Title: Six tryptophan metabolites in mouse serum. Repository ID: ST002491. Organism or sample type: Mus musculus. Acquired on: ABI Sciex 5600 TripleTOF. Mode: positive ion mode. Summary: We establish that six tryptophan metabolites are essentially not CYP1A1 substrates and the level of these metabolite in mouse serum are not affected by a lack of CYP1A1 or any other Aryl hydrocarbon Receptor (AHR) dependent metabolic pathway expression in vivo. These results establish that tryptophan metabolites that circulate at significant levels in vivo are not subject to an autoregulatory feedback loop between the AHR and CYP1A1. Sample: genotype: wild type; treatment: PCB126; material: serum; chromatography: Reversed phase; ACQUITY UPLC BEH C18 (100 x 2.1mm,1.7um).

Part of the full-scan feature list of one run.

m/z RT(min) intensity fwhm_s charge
227.0846 13.15 1.9e3 7 -
509.2806 13.15 1.0e3 45 -
249.1873 13.15 9.2e2 12 -
317.1740 13.15 7.6e2 10 -
277.1794 13.15 6.0e2 14 -
425.2562 13.15 4.6e2 12 -
279.1955 13.15 4.4e2 26 -
279.2333 13.19 1.9e3 19 -
297.2438 13.19 1.8e3 21 -
589.3714 13.19 1.7e3 10 -
533.3465 13.19 1.2e3 14 -
369.2267 13.19 1.1e3 45 -
489.3080 13.19 9.0e2 31 -
586.3527 13.19 8.5e2 21 -
473.2682 13.19 8.1e2 14 -
309.2037 13.19 7.7e2 17 -
606.3820 13.19 7.2e2 19 -
583.3257 13.19 7.1e2 59 -
581.3188 13.19 7.0e2 21 -
388.2539 13.19 6.9e2 45 -
483.3517 13.19 6.9e2 26 -
225.1856 13.19 6.7e2 19 -
459.2606 13.19 6.4e2 24 -
649.4150 13.19 5.0e2 17 -
84.9943 13.19 4.7e2 64 -
396.2550 13.19 4.1e2 26 -
504.3273 13.23 1.0e3 45 -
705.5560 13.23 6.1e2 36 -
454.3041 13.23 5.6e2 29 -
380.2549 13.23 5.5e2 17 -
870.5544 13.23 5.4e2 14 -
345.2108 13.23 5.2e2 26 -
570.3905 13.23 5.2e2 36 -
519.3275 13.23 5.1e2 24 -
255.2327 13.23 4.5e2 19 -
237.1856 13.23 4.3e2 26 -
186.2220 13.23 4.0e2 57 -
303.1923 13.23 3.8e2 21 -
115.9634 13.23 3.4e2 69 -
473.3304 13.27 1.5e3 17 -
363.1832 13.27 9.3e2 19 -
646.4773 13.27 8.7e2 10 -
401.3417 13.27 8.6e2 17 -
179.1442 13.27 6.7e2 12 -
547.3533 13.27 6.7e2 21 -
289.2526 13.27 6.4e2 21 -
236.1655 13.27 5.2e2 76 -
399.2507 13.27 4.3e2 12 -
108.0805 13.27 4.0e2 81 -
338.3428 13.27 3.7e2 24 -
569.3888 13.27 3.6e2 17 -
100.9564 13.27 3.4e2 48 -
253.1792 13.27 3.0e2 29 -
124.9641 13.31 1.5e3 83 -
321.2414 13.31 9.9e2 24 -
525.3726 13.31 9.0e2 19 -
532.3569 13.31 8.5e2 38 -
265.1805 13.31 6.5e2 52 -
401.2216 13.31 5.2e2 26 -
484.3499 13.31 4.6e2 76 -
470.3256 13.35 1.7e3 12 -
536.3365 13.35 1.7e3 12 1
223.1699 13.35 9.7e2 10 -
558.4228 13.35 9.3e2 12 -
253.2171 13.35 9.0e2 12 -
505.3321 13.35 8.3e2 38 -
285.1324 13.35 8.1e2 88 -
602.4489 13.35 7.9e2 10 -
700.4290 13.35 6.7e2 19 -
338.2389 13.35 5.9e2 26 -
291.1953 13.35 5.9e2 48 -
335.1268 13.35 5.7e2 12 -
283.2642 13.35 4.9e2 12 -
275.2009 13.35 4.3e2 12 -
353.2319 13.39 1.0e3 26 -
827.5424 13.39 1.0e3 21 1
450.3312 13.39 9.9e2 14 -
351.2161 13.39 9.7e2 57 -
475.2919 13.39 8.6e2 14 -
333.2047 13.39 8.2e2 48 -
329.2322 13.39 6.8e2 24 -
537.3803 13.39 5.5e2 14 -
517.8445 13.39 5.3e2 10 -
328.3226 13.39 4.8e2 10 -
217.1055 13.39 4.4e2 81 -
584.3893 13.39 3.8e2 33 -
450.3587 13.43 1.9e3 12 -
249.1850 13.43 1.3e3 10 -
126.9623 13.43 8.5e2 95 -
269.2112 13.46 2.0e3 7 -
410.3266 13.46 1.5e3 7 -
321.2052 13.46 7.2e2 33 -
792.5702 13.50 1.5e3 31 -
970.5569 13.50 6.4e2 12 -
650.4177 13.50 5.6e2 26 -
427.3175 13.50 5.2e2 38 -
775.5736 13.58 2.0e3 14 -
373.2569 13.58 1.8e3 14 -
431.2598 13.58 1.7e3 14 -
588.4170 13.58 1.5e3 24 -
382.3560 13.58 1.4e3 50 -
409.2812 13.58 1.1e3 17 -
203.1434 13.58 1.1e3 14 -
367.2697 13.58 1.1e3 38 -
60.0441 13.58 7.2e2 81 -
299.2577 13.58 6.0e2 24 -
493.3159 13.62 1.7e3 19 -
800.5230 13.62 1.6e3 17 -
122.0961 13.62 1.6e3 105 -
273.1685 13.62 1.5e3 78 -
546.8690 13.62 1.4e3 10 2
568.8827 13.62 1.2e3 17 -
329.1615 13.62 1.1e3 14 -
271.1525 13.62 9.1e2 93 -
690.4023 13.62 8.9e2 14 -
143.9586 13.62 8.3e2 55 -
511.3442 13.62 7.1e2 26 -
98.9609 13.62 6.1e2 90 -
740.4356 13.66 2.3e3 21 1
525.3703 13.66 1.9e3 19 -
445.3694 13.66 1.6e3 19 -
502.8425 13.66 1.6e3 17 -
319.2261 13.66 1.5e3 14 -
339.2522 13.66 1.4e3 24 -
281.2477 13.66 1.3e3 26 -
621.4212 13.66 1.0e3 14 -
796.5456 13.66 9.7e2 38 -
617.4358 13.74 2.0e3 12 -
791.5675 13.74 1.8e3 31 -
808.5821 13.74 9.7e2 21 -
953.5452 13.78 2.3e3 19 -
878.5418 13.78 1.9e3 12 -
369.3499 13.78 1.7e3 14 -
83.9964 13.78 1.5e3 204 -
387.2804 13.78 1.1e3 19 -
538.3560 13.86 1.5e3 19 -
780.4366 14.02 2.2e3 29 -
916.5238 14.02 2.0e3 29 -
226.1809 14.02 1.4e3 14 -
244.1916 14.06 1.4e3 17 -
704.4146 14.14 1.9e3 17 -
821.4760 14.14 1.4e3 24 -
213.1089 14.14 1.0e3 14 -
828.5561 14.26 2.1e3 12 -
124.0861 14.26 9.8e2 36 -
539.3725 14.30 1.8e3 12 -
776.5794 14.30 1.8e3 26 -
651.4131 14.30 1.4e3 31 -
633.9303 14.34 2.0e3 17 -
459.2512 14.38 2.1e3 26 -
595.2625 14.38 2.0e3 26 -
512.3400 14.45 1.4e3 24 -
275.6344 14.49 1.8e3 10 -
259.6585 14.49 1.4e3 10 -
313.1675 14.53 1.9e3 12 -
535.3050 14.53 1.8e3 12 -
60.0437 14.53 5.4e2 19 -
494.3226 14.57 1.7e3 26 -
732.5419 14.57 1.4e3 17 -
104.1059 14.61 1.5e3 19 -
617.2767 14.65 1.9e3 12 -
530.2947 14.69 2.0e3 10 -
624.2848 14.73 2.0e3 14 -
904.5551 14.73 1.8e3 48 -
578.2767 14.73 1.3e3 14 -
527.2936 14.73 1.2e3 14 -
916.5261 14.77 1.5e3 26 -
704.4550 14.77 1.5e3 14 -
663.4508 14.77 1.1e3 26 -
885.5370 14.77 1.1e3 26 -
636.4249 14.81 2.0e3 14 -
924.5238 14.81 2.0e3 71 -
702.4374 14.81 1.3e3 26 -
775.5880 14.81 1.2e3 14 -
329.1934 14.81 1.2e3 19 -
182.9622 14.81 1.1e3 52 -
820.5348 14.81 8.9e2 29 -
733.5326 14.85 1.3e3 17 -
641.4429 14.85 1.3e3 14 -
618.9260 14.85 1.2e3 19 -
905.5627 14.85 9.8e2 19 -
217.1052 14.85 6.7e2 38 -
616.4538 14.89 1.2e3 21 -
642.3749 14.89 1.0e3 17 -
798.5645 14.89 9.5e2 10 -
690.4397 14.89 9.0e2 24 -
501.8532 14.89 8.5e2 17 -
640.9428 14.89 7.5e2 10 -
305.1575 14.89 7.2e2 12 -
716.4535 14.93 2.2e3 62 -
650.4426 14.93 2.1e3 10 -
662.4438 14.93 1.7e3 10 -
677.4238 14.93 1.0e3 12 -
381.3533 14.93 6.5e2 10 -
654.4352 14.97 1.3e3 26 -
925.5272 14.97 8.3e2 52 -
312.3279 15.01 7.1e2 17 -
560.3794 15.01 6.4e2 24 -
689.4896 15.01 5.5e2 24 -
620.3874 15.05 2.3e3 14 -
389.2542 15.05 9.5e2 19 -
426.3110 15.05 7.3e2 31 -
692.4718 15.05 7.3e2 26 -
505.3393 15.05 6.1e2 31 -
438.3808 15.05 3.8e2 17 -
599.3935 15.09 1.9e3 12 -
900.5275 15.09 1.2e3 21 1
285.1345 15.09 9.7e2 24 -
542.3945 15.09 9.7e2 76 -
492.3453 15.09 8.6e2 12 -
926.5394 15.09 8.0e2 40 -
574.9004 15.09 7.4e2 17 -
607.3821 15.09 6.5e2 14 -
434.7693 15.09 5.0e2 19 -
594.3812 15.13 1.7e3 12 1
792.5684 15.13 1.6e3 33 -
285.2983 15.13 1.5e3 14 -
600.3260 15.13 1.1e3 17 -
550.3389 15.13 1.1e3 14 -
271.1536 15.13 1.0e3 29 -
309.1317 15.13 9.9e2 59 -
436.2556 15.13 9.0e2 24 -
417.3373 15.13 8.7e2 17 -
887.5479 15.13 8.4e2 21 -
319.1628 15.13 8.3e2 31 -
467.3273 15.13 8.1e2 29 -
315.1787 15.13 7.7e2 26 -
257.1368 15.13 7.6e2 40 -
480.3387 15.13 7.6e2 12 -
594.3081 15.13 7.4e2 14 -
628.3623 15.13 6.2e2 12 -
808.5703 15.13 5.8e2 38 -
108.0801 15.13 5.4e2 43 -
871.5574 15.13 5.1e2 19 -
99.9689 15.13 4.1e2 24 -
356.2956 15.17 2.0e3 52 2
864.5635 15.17 1.7e3 14 -
391.2860 15.17 1.6e3 52 -
572.4206 15.17 1.1e3 21 -
799.5701 15.17 9.1e2 14 -
810.5483 15.17 8.7e2 12 -
443.3399 15.17 8.3e2 33 -
667.4801 15.17 8.1e2 19 -
431.2649 15.17 7.8e2 52 -
669.9571 15.17 7.0e2 17 2
479.3317 15.17 7.0e2 36 -
425.3136 15.17 6.8e2 43 -
351.2391 15.17 6.8e2 40 -
85.9405 15.17 4.2e2 24 -
663.4430 15.21 1.0e3 17 -
563.3669 15.21 8.8e2 10 -
742.5379 15.21 7.5e2 24 -
752.5762 15.21 7.3e2 45 -
645.4659 15.21 7.1e2 21 -
628.4323 15.21 5.7e2 29 -
417.2491 15.21 5.4e2 19 -
84.9942 15.21 4.2e2 33 -
527.3062 15.25 2.0e3 10 -
766.5422 15.25 1.6e3 48 1
722.5056 15.25 1.1e3 12 -
329.1976 15.25 5.2e2 14 -
824.5740 15.29 8.6e2 26 -
648.4390 15.29 8.1e2 26 -
427.3266 15.29 7.2e2 14 -
678.4801 15.33 1.4e3 12 -
399.2545 15.33 1.3e3 29 -
634.4535 15.33 1.3e3 19 -
639.4083 15.33 8.3e2 12 -
546.4004 15.37 2.2e3 10 -
590.4299 15.37 2.0e3 12 1
331.2205 15.37 1.6e3 10 -
865.5689 15.37 9.8e2 19 -
798.5594 15.37 7.8e2 21 -
642.5173 15.37 7.8e2 14 -
326.2699 15.37 5.0e2 10 -
647.9451 15.37 4.5e2 12 -
891.5268 15.37 4.2e2 21 -
463.3049 15.40 2.3e3 12 -
502.3752 15.40 2.1e3 17 1
419.2798 15.40 2.0e3 12 -
666.4390 15.40 1.6e3 10 -
414.3225 15.40 1.5e3 19 -
385.3475 15.40 1.1e3 50 -
688.4210 15.40 1.1e3 10 -
508.3349 15.40 7.9e2 17 -
415.3249 15.40 7.2e2 12 -
608.4003 15.40 6.5e2 17 -
529.3790 15.40 6.0e2 19 -
917.5941 15.40 5.9e2 33 -
401.3410 15.40 5.5e2 10 -
371.3144 15.40 5.2e2 14 -
226.1809 15.40 3.1e2 14 -
324.2906 15.44 2.1e3 12 -
347.2609 15.44 2.0e3 10 -
370.2975 15.44 1.7e3 12 -
776.5295 15.44 1.2e3 40 -
250.1782 15.44 1.1e3 43 -
658.4111 15.44 7.9e2 40 -
381.2510 15.44 7.6e2 21 -
625.9328 15.44 5.0e2 10 -
662.4402 15.48 2.3e3 7 -
794.5408 15.48 2.1e3 10 -
886.5460 15.48 2.1e3 50 -
826.5378 15.48 2.0e3 33 1
321.2409 15.48 1.8e3 12 -
618.4334 15.48 1.8e3 12 -
738.4346 15.48 1.7e3 17 -
281.2482 15.48 1.6e3 24 -
376.2545 15.48 1.3e3 7 -
373.2220 15.48 1.3e3 29 -
327.2285 15.48 1.2e3 17 -
542.3242 15.48 1.1e3 26 -
321.2110 15.48 1.1e3 19 -
389.2575 15.48 1.0e3 17 -
337.2345 15.48 1.0e3 29 -
319.2263 15.48 9.6e2 17 -
774.5516 15.48 9.2e2 21 -
337.1830 15.48 9.1e2 12 -
309.2287 15.48 8.6e2 62 -
556.3748 15.48 8.4e2 12 -
367.3363 15.48 7.4e2 45 -
511.3508 15.48 6.6e2 17 -
519.3279 15.48 6.5e2 14 -
171.1378 15.48 4.9e2 17 -
894.6078 15.52 2.0e3 57 -
546.2884 15.52 2.0e3 14 -
866.5793 15.52 1.7e3 36 1
788.5300 15.52 1.7e3 17 -
213.1853 15.52 1.6e3 10 -
704.4541 15.52 1.5e3 10 -
378.2104 15.52 1.4e3 14 -
369.3528 15.52 1.2e3 71 -
199.1701 15.52 1.2e3 14 -
329.7732 15.52 9.9e2 26 -
185.1537 15.52 9.2e2 10 -
461.2398 15.52 7.7e2 19 -
409.2789 15.52 7.3e2 14 -
901.5611 15.52 6.4e2 17 -
864.5626 15.56 2.3e3 26 -
903.5484 15.56 2.2e3 26 -
805.5590 15.56 2.0e3 55 -
854.5540 15.56 2.0e3 12 -
619.2922 15.56 2.0e3 12 -
643.4348 15.56 1.6e3 14 -
886.5610 15.56 1.5e3 26 -
460.2409 15.56 1.5e3 21 -
784.4847 15.56 1.5e3 17 -
290.6502 15.60 1.9e3 14 -
874.5835 15.60 1.7e3 12 -
807.5582 15.60 1.7e3 21 -
905.5614 15.60 1.3e3 21 -
872.5548 15.60 1.3e3 26 -
228.1963 15.60 1.2e3 67 -
816.5785 15.60 1.2e3 26 -
545.3429 15.60 1.1e3 21 -
861.5358 15.60 1.1e3 19 -
849.5823 15.60 1.1e3 33 -
778.5450 15.64 2.2e3 29 1
895.6091 15.64 2.2e3 14 -
267.2681 15.64 2.1e3 24 -
788.5415 15.64 2.0e3 7 -
796.5479 15.64 2.0e3 36 -
838.5559 15.64 1.9e3 19 -
733.5330 15.64 1.6e3 17 -
715.5686 15.64 1.5e3 17 -
820.5410 15.64 1.5e3 43 -
880.5555 15.64 1.3e3 45 -
830.5627 15.64 1.1e3 33 -
528.3949 15.64 8.4e2 19 -
739.5445 15.64 7.9e2 59 -
800.5771 15.64 6.2e2 21 -
677.4557 15.68 1.9e3 19 -
845.5442 15.68 1.7e3 31 -
828.5485 15.68 1.7e3 33 -
767.5429 15.68 1.6e3 24 -
380.7547 15.68 1.5e3 21 -
848.5674 15.68 1.4e3 59 -
840.5727 15.68 1.3e3 19 -
884.5322 15.68 1.3e3 26 -
885.5384 15.68 1.2e3 29 -
446.3738 15.68 1.2e3 40 -
679.4398 15.68 9.9e2 17 -
301.1633 15.68 7.6e2 59 -
877.5387 15.68 6.1e2 24 -
900.5295 15.72 1.7e3 26 1
784.6179 15.72 1.1e3 19 -
299.2945 15.72 1.1e3 31 -
824.5607 15.72 9.4e2 24 -
143.9586 15.72 6.6e2 78 -
870.5511 15.76 1.7e3 43 -
686.4031 15.76 1.3e3 31 -
910.5449 15.76 1.0e3 52 -
755.5418 15.76 1.0e3 36 -
568.3409 15.76 9.9e2 69 -
665.4222 15.76 9.4e2 12 -
892.5320 15.76 9.4e2 38 -
184.0737 15.80 2.2e3 26 -
608.3945 15.80 2.1e3 26 -
756.5515 15.80 2.0e3 19 -
512.4183 15.80 1.7e3 10 -
